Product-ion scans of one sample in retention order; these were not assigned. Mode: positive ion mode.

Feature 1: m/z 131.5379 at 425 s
TALL (over 40%): 86.0990, 88.0069
MEDIUM (10 to 40%): 97.0126, 115.9677
SHORT (up to 10%): 69.0720, 79.0014, 87.0068, 116.9754

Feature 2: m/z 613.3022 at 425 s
TALL (over 40%): 126.0259, 462.2813, 480.2924, 498.3036
MEDIUM (10 to 40%): 105.0731, 107.0890, 119.0894, 157.1061, 159.1218, 183.1229, 199.1544, 208.0707, 209.1382, 213.1703, 227.1496, 319.2523, 337.2619, 516.3149

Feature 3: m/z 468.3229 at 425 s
TALL (over 40%): 86.0990, 104.1102, 184.0791
MEDIUM (10 to 40%): 125.0038, 415.3323, 450.3105, 468.3237
SHORT (up to 10%): 57.0718, 60.0829, 69.0722, 71.0878, 95.0886, 109.1046, 119.0887, 156.8307, 397.3215

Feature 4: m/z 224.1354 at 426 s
TALL (over 40%): 93.0728, 224.1350
MEDIUM (10 to 40%): 58.0671, 79.0566, 91.0570, 113.9672, 121.0686, 141.9631, 159.9743, 165.0597
SHORT (up to 10%): 56.9442, 60.0829, 72.9392, 97.9719, 119.0525, 131.9783, 155.9797, 200.9787

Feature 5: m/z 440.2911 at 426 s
TALL (over 40%): 299.2671
MEDIUM (10 to 40%): 57.0719, 71.0877
SHORT (up to 10%): 57.0354, 67.0564, 69.0721, 81.0723, 83.0880, 85.1038, 95.0884, 109.1046

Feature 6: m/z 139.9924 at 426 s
TALL (over 40%): 116.9756
MEDIUM (10 to 40%): 57.9368, 58.0671, 83.0628
SHORT (up to 10%): 70.0673, 120.8588

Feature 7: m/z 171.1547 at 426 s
TALL (over 40%): 72.0466, 89.0737, 171.1544
MEDIUM (10 to 40%): 55.0562, 83.0880

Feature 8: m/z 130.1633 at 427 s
TALL (over 40%): 88.1148, 130.1631
MEDIUM (10 to 40%): 78.0012, 87.0067
SHORT (up to 10%): 57.0719, 74.0259, 74.0986, 84.0834, 113.9674

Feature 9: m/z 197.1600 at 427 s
TALL (over 40%): 57.0719, 141.0953, 197.1597
MEDIUM (10 to 40%): 83.0517, 95.0885
SHORT (up to 10%): 127.0796

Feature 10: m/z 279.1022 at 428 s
TALL (over 40%): 219.0636, 279.1017
MEDIUM (10 to 40%): 67.0564, 81.0723, 95.0883, 149.0278, 201.0528
SHORT (up to 10%): 55.0562, 57.0718, 69.0722, 79.0565, 93.0726, 109.1046, 123.1211, 137.1369, 143.1085, 173.0571, 255.1315

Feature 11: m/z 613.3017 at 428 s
TALL (over 40%): 126.0258, 462.2812, 480.2924
MEDIUM (10 to 40%): 93.0728, 95.0885, 107.0889, 133.1053, 157.1061, 159.1216, 199.1541, 208.0702, 209.1392, 213.1707, 227.1496, 319.2516, 337.2617, 498.3036, 516.3141

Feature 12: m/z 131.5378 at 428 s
TALL (over 40%): 86.0990, 88.0069
MEDIUM (10 to 40%): 97.0125, 115.9676
SHORT (up to 10%): 69.0720, 79.0012, 116.9754

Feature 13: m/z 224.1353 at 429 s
TALL (over 40%): 93.0727, 224.1348
MEDIUM (10 to 40%): 58.0671, 79.0566, 91.0569, 97.9718, 113.9671, 121.0684, 141.9630, 159.9740, 165.0597
SHORT (up to 10%): 56.9442, 60.0828, 72.9393, 119.0528, 131.9782, 155.9794, 200.9790

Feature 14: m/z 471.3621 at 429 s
TALL (over 40%): 95.0885, 107.0888, 453.3494, 471.3605
MEDIUM (10 to 40%): 55.0562, 67.0564, 69.0720, 81.0724, 93.0729, 105.0731, 109.1045, 119.0890, 121.0685, 121.1049, 137.1366, 145.1056, 159.1215, 435.3374

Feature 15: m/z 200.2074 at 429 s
TALL (over 40%): 200.2072
MEDIUM (10 to 40%): 88.0786, 130.1631, 144.1428
SHORT (up to 10%): 55.9363, 57.0718, 71.0512, 72.9393, 74.0986, 128.9547

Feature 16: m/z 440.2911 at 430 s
TALL (over 40%): 299.2671
MEDIUM (10 to 40%): 57.0718, 71.0877
SHORT (up to 10%): 57.0355, 67.0563, 69.0720, 81.0723, 83.0880, 85.1037, 95.0884, 109.1045

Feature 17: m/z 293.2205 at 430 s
TALL (over 40%): 95.0521, 151.1163, 293.2198
MEDIUM (10 to 40%): 55.0561, 67.0564, 81.0724, 93.0728, 95.0884, 109.1045, 163.1167, 275.2094
SHORT (up to 10%): 79.0567, 81.0359, 83.0881, 91.0572, 109.0683, 149.1004, 223.1410

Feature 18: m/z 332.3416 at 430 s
TALL (over 40%): 58.0671, 91.0570, 332.3409
MEDIUM (10 to 40%): 139.1161, 203.1340, 240.2759, 259.1982
SHORT (up to 10%): 67.0563, 69.0717, 81.0724, 93.0727, 97.0675, 99.9870, 121.1049, 149.0648, 149.1008

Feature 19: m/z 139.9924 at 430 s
TALL (over 40%): 116.9755
MEDIUM (10 to 40%): 57.9368, 58.0672, 83.0628
SHORT (up to 10%): 55.9301, 70.0672, 89.1192, 104.0728, 139.9923

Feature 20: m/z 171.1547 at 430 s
TALL (over 40%): 72.0466, 89.0736, 171.1544
MEDIUM (10 to 40%): 55.0562, 83.0879
SHORT (up to 10%): 100.1153

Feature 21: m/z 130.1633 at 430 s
TALL (over 40%): 87.0067, 88.1148, 130.1631
MEDIUM (10 to 40%): 78.0011, 113.9671
SHORT (up to 10%): 57.0720, 74.0258, 74.0986, 86.0992, 96.0122

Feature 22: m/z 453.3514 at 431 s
TALL (over 40%): 453.3489
MEDIUM (10 to 40%): 55.0561, 67.0565, 69.0719, 79.0566, 81.0723, 93.0728, 95.0883, 105.0731, 107.0888, 109.1044, 119.0891, 121.1053, 133.1052, 145.1055, 147.1209, 159.1223, 435.3372

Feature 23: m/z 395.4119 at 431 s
TALL (over 40%): 58.0672, 84.0834, 395.4113
MEDIUM (10 to 40%): 81.0723, 123.1206
SHORT (up to 10%): 57.0719, 95.0885, 256.2706, 322.3201, 378.3835

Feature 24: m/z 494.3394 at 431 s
TALL (over 40%): 86.0990, 104.1102, 184.0789
MEDIUM (10 to 40%): 60.0828, 125.0037, 476.3295, 494.3391

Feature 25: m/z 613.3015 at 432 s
TALL (over 40%): 126.0258, 462.2812, 480.2917, 498.3040
MEDIUM (10 to 40%): 81.0724, 105.0731, 107.0890, 119.0891, 145.1056, 157.1060, 159.1216, 208.0704, 209.1384, 213.1705, 227.1500, 319.2528, 337.2627, 516.3176

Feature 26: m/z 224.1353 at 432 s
TALL (over 40%): 93.0727, 113.9672, 224.1349
MEDIUM (10 to 40%): 58.0672, 60.0828, 79.0566, 91.0571, 121.0684, 141.9630, 159.9740, 165.0596
SHORT (up to 10%): 56.9441, 72.9393, 97.9718, 119.0530, 131.9782, 155.9794, 200.9782

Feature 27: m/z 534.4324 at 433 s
TALL (over 40%): 453.3502, 471.3614
MEDIUM (10 to 40%): 55.0562, 57.0718, 69.0720, 71.0877, 81.0724, 93.0728, 95.0884, 107.0886, 109.1044, 119.0893, 121.1044, 137.1368, 155.1476, 173.1022, 435.3370
SHORT (up to 10%): 83.0882

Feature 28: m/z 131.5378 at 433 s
TALL (over 40%): 86.0990, 88.0069, 97.0125
MEDIUM (10 to 40%): 115.9676
SHORT (up to 10%): 69.0721, 79.0013, 89.1182

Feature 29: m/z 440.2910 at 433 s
TALL (over 40%): 299.2671
MEDIUM (10 to 40%): 57.0719, 62.0621, 71.0877
SHORT (up to 10%): 57.0355, 67.0563, 69.0720, 81.0724, 83.0880, 85.1038, 95.0884, 109.1046, 155.0151, 268.2714, 379.2358, 422.2782

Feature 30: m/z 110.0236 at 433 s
TALL (over 40%): 87.0067
MEDIUM (10 to 40%): 78.0011
SHORT (up to 10%): 88.0072, 96.0122

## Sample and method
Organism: Mus musculus
Acquired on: Q Exactive
Study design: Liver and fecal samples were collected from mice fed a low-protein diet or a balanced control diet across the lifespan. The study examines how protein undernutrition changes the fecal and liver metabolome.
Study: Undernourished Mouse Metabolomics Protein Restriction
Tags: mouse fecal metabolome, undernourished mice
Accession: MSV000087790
